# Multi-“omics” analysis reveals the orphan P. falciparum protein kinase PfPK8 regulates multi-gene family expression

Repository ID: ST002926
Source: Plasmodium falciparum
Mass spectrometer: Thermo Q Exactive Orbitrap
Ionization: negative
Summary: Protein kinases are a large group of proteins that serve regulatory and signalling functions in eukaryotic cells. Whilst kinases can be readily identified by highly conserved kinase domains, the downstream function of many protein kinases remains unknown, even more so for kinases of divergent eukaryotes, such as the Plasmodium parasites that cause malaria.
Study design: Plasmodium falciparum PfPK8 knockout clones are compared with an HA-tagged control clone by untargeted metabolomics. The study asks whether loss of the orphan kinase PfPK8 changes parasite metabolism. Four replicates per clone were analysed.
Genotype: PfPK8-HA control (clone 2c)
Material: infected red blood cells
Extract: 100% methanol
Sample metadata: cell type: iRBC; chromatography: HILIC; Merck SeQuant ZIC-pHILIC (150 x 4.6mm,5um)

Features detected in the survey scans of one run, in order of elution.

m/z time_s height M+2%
204.913 1196 6.7e4 -
112.979 1198 1.2e5 -
740.499 1200 2.5e5 -
281.108 1202 2.9e5 -
263.097 1202 1.7e5 -
112.977 1202 1.5e5 -
294.179 1202 5.2e4 -
112.997 1202 8.0e4 -
303.091 1202 5.9e4 -
473.312 1208 5.5e4 -
112.994 1209 1.9e5 -
140.978 1213 6.9e4 -
98.967 1213 5.7e4 -
138.942 1214 5.7e4 -
112.978 1217 1.7e5 -
98.967 1219 5.2e4 -
372.222 1220 4.8e4 -
112.993 1224 1.9e5 -
112.974 1224 1.2e5 -
184.968 1227 7.1e4 -
112.978 1230 1.6e5 -
90.971 1232 1.3e5 -
112.994 1234 1.6e5 -
98.967 1234 5.1e4 -
112.979 1236 7.8e4 -
196.976 1238 6.7e4 -
112.977 1242 1.5e5 -
112.999 1247 5.2e4 -
112.994 1249 1.6e5 -
112.979 1249 1.2e5 -
111.020 1253 2.6e5 -
98.967 1253 5.2e4 -
176.942 1256 9.1e4 -
417.236 1266 4.9e4 -
405.126 1267 6.2e4 -
239.102 1268 7.5e4 -
112.994 1272 1.9e5 -
201.136 1275 1.0e5 -
238.891 1276 2.5e5 -
260.872 1276 5.1e4 -
111.020 1282 2.6e5 -
187.145 1286 9.6e4 -
249.146 1288 2.5e5 -
89.024 1289 2.0e5 -
128.072 1289 9.8e4 -
112.977 1291 1.8e5 -
176.933 1295 7.1e4 21
112.996 1298 8.9e4 -
116.929 1305 6.4e4 -
112.994 1306 1.6e5 -
98.967 1306 4.7e4 -
112.978 1309 1.7e5 -
112.996 1316 9.1e4 -
189.073 1319 1.0e5 19
131.083 1320 1.5e5 -
112.994 1321 1.9e5 -
112.979 1324 1.2e5 -
96.960 1327 3.3e5 -
89.024 1327 2.1e5 -
140.966 1327 1.7e5 17
180.958 1327 9.4e4 -
90.971 1331 1.7e5 -
96.960 1332 3.1e5 -
152.927 1335 7.3e4 -
98.967 1335 4.8e4 -
112.993 1336 1.7e5 -
132.984 1336 7.6e4 -
90.971 1337 1.8e5 -
136.949 1338 1.2e5 -
112.997 1339 7.2e4 -
112.976 1340 1.7e5 -
148.962 1340 8.0e4 17
222.915 1341 6.9e4 -
112.978 1343 1.6e5 -
112.994 1344 1.9e5 -
156.944 1344 1.5e5 -
158.976 1344 4.9e4 -
89.024 1345 2.2e5 -
112.994 1347 2.2e5 -
112.972 1348 5.0e4 -
243.082 1356 1.2e5 -
515.328 1356 7.1e4 -
285.038 1356 5.3e4 -
96.960 1357 3.2e5 -
369.251 1357 5.9e4 -
203.089 1358 4.2e5 14
121.041 1358 7.3e4 -
489.303 1358 6.0e4 -
112.977 1359 1.9e5 -
740.496 1359 1.9e5 9
370.234 1359 1.0e5 -
332.186 1359 9.3e4 -
145.086 1359 7.4e4 -
427.125 1359 5.1e4 -
89.024 1360 2.3e5 -
219.066 1360 2.1e5 -
347.161 1360 1.1e5 -
713.474 1360 8.8e4 -
459.279 1360 7.9e4 21
353.178 1360 6.1e4 -
333.181 1360 5.4e4 -
413.134 1360 5.3e4 -
313.186 1361 2.2e5 -
371.177 1361 1.1e5 20
411.148 1361 9.7e4 -
269.073 1361 5.5e4 -
387.152 1361 5.4e4 -
98.967 1361 5.0e4 -
181.060 1361 4.8e4 -
185.091 1362 3.7e5 -
331.184 1362 3.5e5 -
111.020 1362 2.8e5 -
265.057 1362 2.5e5 -
265.046 1362 1.2e5 -
327.177 1362 7.1e4 -
579.236 1362 4.7e4 -
164.035 1363 1.9e5 -
229.081 1363 1.7e5 -
103.015 1363 7.4e4 -
245.055 1363 5.3e4 -
433.141 1363 5.1e4 -
257.151 1364 1.3e5 -
251.063 1365 5.2e4 -
89.024 1366 2.2e5 -
112.976 1369 1.7e5 -
112.978 1377 1.6e5 -
112.996 1377 8.2e4 -
112.994 1380 2.0e5 -
156.908 1380 4.7e4 -
222.915 1382 5.3e4 -
96.969 1383 4.5e5 -
89.024 1383 2.3e5 -
184.968 1383 6.2e4 -
140.978 1383 5.0e4 -
90.971 1384 1.6e5 -
136.949 1389 9.2e4 -
96.969 1390 4.2e5 -
89.024 1390 2.2e5 -
140.966 1391 1.4e5 16
132.984 1391 6.4e4 -
136.940 1392 6.5e4 -
188.939 1392 4.7e4 -
180.958 1395 7.6e4 -
176.942 1395 7.2e4 -
158.944 1395 4.7e4 -
156.944 1397 1.2e5 -
148.962 1398 6.9e4 -
152.927 1398 6.1e4 -
112.979 1400 1.3e5 -
96.960 1403 2.3e5 -
112.977 1403 2.0e5 -
94.993 1404 7.0e4 -
112.994 1405 1.6e5 -
112.975 1405 9.0e4 -
89.024 1410 2.3e5 -
295.032 1412 4.9e4 -
253.077 1413 1.1e5 15
235.079 1414 9.4e4 -
293.065 1415 7.2e4 -
98.967 1415 5.0e4 -
271.083 1417 1.5e5 -
178.060 1417 9.8e4 -
173.125 1417 9.0e4 -
211.060 1418 1.0e5 -
740.497 1418 6.4e4 -
543.303 1419 1.5e5 -
619.301 1419 1.1e5 -
156.078 1419 9.4e4 -
559.275 1419 5.2e4 -
695.439 1420 1.4e5 -
174.101 1420 1.3e5 -
257.087 1420 7.6e4 -
717.418 1420 7.1e4 -
565.286 1421 6.8e4 -
112.972 1421 4.8e4 -
521.328 1422 4.5e5 5
89.024 1422 2.5e5 -
445.191 1422 1.4e5 -
251.094 1422 6.2e4 -
385.166 1423 1.0e5 -
641.280 1423 5.6e4 13
391.180 1423 5.5e4 -
213.085 1424 3.1e5 14
229.062 1424 2.1e5 -
173.117 1424 1.3e5 -
407.144 1424 5.6e4 -
696.442 1424 5.4e4 -
173.129 1424 5.0e4 -
583.328 1424 4.9e4 -
112.977 1425 2.8e5 -
173.089 1425 2.3e5 -
173.125 1425 1.0e5 -
112.979 1426 1.4e5 -
112.995 1426 1.3e5 -
114.990 1426 4.7e4 -
94.993 1427 8.0e4 -
391.168 1427 5.2e4 -
293.050 1428 5.4e4 -
467.169 1429 4.8e4 -
89.024 1433 2.4e5 -
